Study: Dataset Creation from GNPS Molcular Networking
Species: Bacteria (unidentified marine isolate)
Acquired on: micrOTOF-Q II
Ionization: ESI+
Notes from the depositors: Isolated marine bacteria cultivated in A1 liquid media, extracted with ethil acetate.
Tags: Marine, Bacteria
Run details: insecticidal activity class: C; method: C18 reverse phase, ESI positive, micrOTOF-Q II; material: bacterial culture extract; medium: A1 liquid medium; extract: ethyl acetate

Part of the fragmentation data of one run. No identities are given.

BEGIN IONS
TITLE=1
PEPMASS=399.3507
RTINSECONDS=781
397.329 100
98.092 32
396.326 10
99.096 6
382.312 3
292.097 2
126.127 2
133.098 2
107.082 1
381.297 1
109.100 1
105.072 1
END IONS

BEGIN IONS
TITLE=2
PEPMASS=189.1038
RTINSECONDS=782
104.050 100
134.061 87
102.042 74
131.060 71
118.059 66
130.063 54
117.055 54
105.058 47
111.987 42
115.053 41
107.067 38
132.046 38
171.064 35
77.036 34
101.076 33
161.113 32
109.016 32
89.033 31
100.069 31
109.073 31
129.061 31
106.055 30
END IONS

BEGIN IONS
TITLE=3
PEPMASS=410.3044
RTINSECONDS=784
410.305 100
98.092 12
378.272 2
394.272 2
99.095 1
366.285 1
260.244 1
126.124 1
105.065 1
408.202 1
394.144 1
95.081 1
395.282 1
END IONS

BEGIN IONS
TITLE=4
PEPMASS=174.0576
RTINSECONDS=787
100.073 100
102.041 52
89.033 51
113.032 49
146.054 49
105.073 48
95.085 47
114.021 44
118.067 41
130.163 39
103.055 34
99.009 31
130.095 30
112.021 28
END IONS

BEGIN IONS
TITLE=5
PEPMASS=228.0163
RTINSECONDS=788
115.053 100
107.047 95
101.034 94
96.067 88
91.048 80
113.038 62
129.043 59
167.060 46
97.056 44
108.059 44
125.090 42
95.060 40
105.075 38
107.114 38
98.078 38
138.129 36
128.052 35
121.073 34
130.075 34
131.052 34
106.864 33
114.045 33
END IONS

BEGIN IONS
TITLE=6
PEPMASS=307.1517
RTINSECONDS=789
146.064 100
307.148 67
160.080 63
161.080 10
130.059 10
107.997 9
128.108 7
114.090 6
106.996 6
118.029 5
147.062 5
105.070 5
148.051 5
289.128 4
109.077 4
272.146 3
111.058 3
248.097 3
287.106 3
305.141 3
123.105 3
121.066 3
END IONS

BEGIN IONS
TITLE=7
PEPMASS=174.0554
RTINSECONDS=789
103.056 100
128.042 58
102.034 31
104.044 29
112.036 27
115.052 22
136.087 22
91.046 20
146.077 19
114.041 15
127.984 10
130.062 10
100.093 7
END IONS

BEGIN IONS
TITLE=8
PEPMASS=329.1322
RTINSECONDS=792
329.133 100
285.071 30
327.106 15
105.069 10
255.058 9
273.034 9
312.048 8
281.034 7
313.164 7
98.980 7
104.057 7
313.065 7
267.093 7
146.065 6
130.072 6
116.059 6
145.104 6
287.073 6
316.102 6
118.074 5
271.187 5
57.054 5
END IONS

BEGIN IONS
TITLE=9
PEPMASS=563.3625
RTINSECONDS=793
563.360 100
561.320 4
301.168 3
130.063 3
287.151 2
288.159 2
319.170 2
307.150 2
548.331 1
374.221 1
302.170 1
367.157 1
283.099 1
265.174 1
281.112 1
373.222 1
316.113 1
402.184 1
280.139 1
517.302 1
545.219 1
482.158 1
END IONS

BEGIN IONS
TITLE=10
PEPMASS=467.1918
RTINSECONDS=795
467.196 100
347.148 58
91.050 54
335.123 40
334.137 34
424.190 26
324.183 25
376.131 25
317.113 20
336.171 17
348.147 15
105.068 13
450.175 11
407.155 11
425.166 9
465.180 8
337.173 6
375.138 6
287.108 6
323.170 6
448.225 5
360.119 5
END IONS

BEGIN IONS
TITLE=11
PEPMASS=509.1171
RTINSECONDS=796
509.117 100
144.043 6
123.091 3
507.203 3
467.181 3
449.113 3
95.055 3
107.006 3
506.328 3
353.184 2
430.146 2
285.094 2
96.062 2
124.100 2
354.181 2
492.197 1
310.102 1
369.140 1
132.079 1
105.062 1
375.114 1
372.202 1
END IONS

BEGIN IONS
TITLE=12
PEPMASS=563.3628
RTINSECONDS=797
563.361 100
287.152 5
561.242 3
561.367 3
548.336 3
547.165 2
560.375 2
547.346 2
160.069 2
441.171 2
130.058 2
516.134 1
332.111 1
353.122 1
307.103 1
480.137 1
511.168 1
379.043 1
260.015 1
288.177 1
173.064 1
318.095 1
END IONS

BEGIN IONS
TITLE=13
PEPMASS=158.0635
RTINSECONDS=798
130.064 100
102.054 75
103.056 72
131.068 42
101.096 35
75.958 26
128.055 22
END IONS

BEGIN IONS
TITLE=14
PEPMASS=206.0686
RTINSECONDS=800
106.996 100
158.063 72
112.080 35
94.065 13
126.084 11
160.060 9
159.075 8
96.048 8
107.996 8
128.052 8
109.007 6
153.106 6
141.058 5
106.054 5
118.057 5
97.063 5
121.078 4
130.088 4
103.047 4
110.094 4
101.108 3
110.037 3
END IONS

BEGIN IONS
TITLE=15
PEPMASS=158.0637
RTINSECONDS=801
103.053 100
130.074 61
102.039 43
52.282 26
114.486 13
129.557 5
END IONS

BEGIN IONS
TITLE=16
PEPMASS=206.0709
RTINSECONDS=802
112.073 100
106.999 99
158.062 83
126.092 47
96.040 34
109.062 17
108.993 12
124.011 10
159.072 10
120.070 9
135.087 9
160.055 9
98.052 9
104.049 9
119.055 9
121.073 8
131.045 8
117.090 7
105.064 7
108.001 7
142.061 7
127.131 7
END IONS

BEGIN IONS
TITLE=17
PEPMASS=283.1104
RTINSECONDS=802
283.108 100
265.098 46
266.098 15
140.050 10
255.094 7
107.046 7
103.054 6
120.036 4
169.073 4
105.068 3
195.954 3
115.030 2
114.062 2
132.063 2
121.017 2
131.064 2
91.044 2
117.095 2
146.062 2
168.062 2
195.086 2
130.064 2
END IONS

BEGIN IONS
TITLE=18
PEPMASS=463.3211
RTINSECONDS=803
461.208 100
305.122 76
410.272 61
427.305 47
445.269 45
428.287 43
335.225 28
409.303 27
392.239 26
105.057 25
345.094 24
328.153 23
397.197 23
371.159 22
329.101 21
382.262 20
118.060 19
336.185 19
91.052 19
297.083 19
300.109 19
403.108 18
END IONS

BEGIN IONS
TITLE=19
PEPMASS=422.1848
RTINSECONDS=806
305.125 100
130.064 88
420.165 64
387.248 28
103.051 27
369.249 27
285.102 24
367.220 22
370.269 22
382.349 21
170.055 18
403.164 16
377.168 16
284.109 16
405.196 15
263.108 15
267.119 15
385.252 14
106.071 14
379.198 14
386.192 14
368.116 14
END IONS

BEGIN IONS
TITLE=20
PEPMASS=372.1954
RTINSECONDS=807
288.138 100
114.089 55
370.307 32
113.068 30
141.067 28
342.179 20
118.061 17
353.133 14
370.195 13
303.119 12
289.144 11
321.098 10
146.059 9
352.086 9
97.068 9
104.020 8
302.141 8
326.100 8
357.149 7
267.083 7
355.175 6
312.137 6
END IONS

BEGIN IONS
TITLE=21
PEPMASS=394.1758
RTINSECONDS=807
394.175 100
98.094 76
311.104 65
292.112 37
378.273 13
105.067 13
392.139 13
362.136 11
312.105 10
380.293 10
130.065 10
97.064 9
95.081 7
347.113 7
291.103 7
95.007 7
126.119 6
298.105 6
341.226 6
363.134 6
323.254 6
321.180 6
END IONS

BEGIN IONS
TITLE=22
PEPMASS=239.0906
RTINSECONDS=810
116.048 100
143.060 62
102.030 34
161.069 22
89.035 20
117.046 17
95.010 17
130.032 13
115.062 9
140.064 7
144.065 7
94.059 6
105.065 5
121.050 5
134.055 5
96.016 5
142.061 5
131.047 5
162.097 5
113.028 4
95.084 4
108.066 4
END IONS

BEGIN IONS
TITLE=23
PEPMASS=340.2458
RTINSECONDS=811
287.198 100
269.181 54
340.246 30
305.217 23
288.208 18
130.071 16
338.174 14
105.066 12
270.201 11
306.172 11
323.208 11
292.109 10
117.071 9
320.226 8
97.004 8
146.107 8
322.135 8
261.054 8
321.155 8
293.122 8
131.082 8
107.088 8
END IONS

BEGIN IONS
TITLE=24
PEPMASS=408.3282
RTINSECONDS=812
295.051 100
296.059 25
265.039 21
114.091 17
321.063 15
277.035 11
371.178 6
266.054 6
322.076 6
267.094 5
390.111 5
293.037 5
406.215 5
249.035 5
391.125 4
353.240 4
326.254 4
130.062 4
392.278 4
297.051 4
106.063 3
273.170 3
END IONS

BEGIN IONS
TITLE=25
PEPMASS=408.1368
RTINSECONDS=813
408.137 100
295.053 59
114.091 15
296.056 11
277.042 8
265.043 7
249.048 5
321.081 5
338.096 5
130.061 5
297.040 4
406.165 4
106.999 3
293.041 3
115.091 2
375.247 2
391.200 2
307.112 2
105.073 2
145.052 2
313.130 2
390.166 2
END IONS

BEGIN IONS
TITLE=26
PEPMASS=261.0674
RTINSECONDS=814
261.069 100
103.053 25
143.070 22
132.083 13
117.052 12
135.093 8
128.043 8
130.067 8
120.067 7
145.099 7
99.074 6
109.078 6
119.083 6
154.056 6
168.076 6
173.028 6
178.058 6
118.064 6
150.037 5
123.048 5
146.060 5
104.043 5
END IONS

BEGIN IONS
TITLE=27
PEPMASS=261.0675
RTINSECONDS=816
261.066 100
259.147 6
129.051 4
165.057 3
130.062 3
169.066 3
117.064 3
120.078 2
205.077 2
246.090 2
116.078 2
104.057 2
133.074 2
184.162 2
107.035 2
105.076 2
132.059 2
217.074 2
223.097 2
114.027 1
151.074 1
102.045 1
END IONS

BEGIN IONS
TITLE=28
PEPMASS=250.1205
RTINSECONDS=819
134.046 100
107.035 71
182.053 37
109.050 33
108.040 15
149.999 15
135.046 8
165.022 6
119.033 5
183.053 3
194.050 3
125.004 3
152.054 3
151.005 3
167.032 2
137.048 2
184.046 2
110.052 2
151.995 2
122.987 2
140.030 1
92.024 1
END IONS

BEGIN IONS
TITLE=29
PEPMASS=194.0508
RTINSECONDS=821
106.996 100
146.059 50
105.071 27
116.045 25
121.002 15
109.063 14
165.134 14
108.056 14
107.079 13
123.053 11
136.018 11
144.042 10
137.135 9
91.051 9
129.038 9
108.995 9
124.037 9
147.064 8
106.072 8
114.102 8
119.043 8
123.115 8
END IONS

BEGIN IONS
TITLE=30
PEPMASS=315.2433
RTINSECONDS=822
315.242 100
105.069 19
103.052 4
106.071 2
313.091 1
109.080 1
130.060 1
97.077 1
END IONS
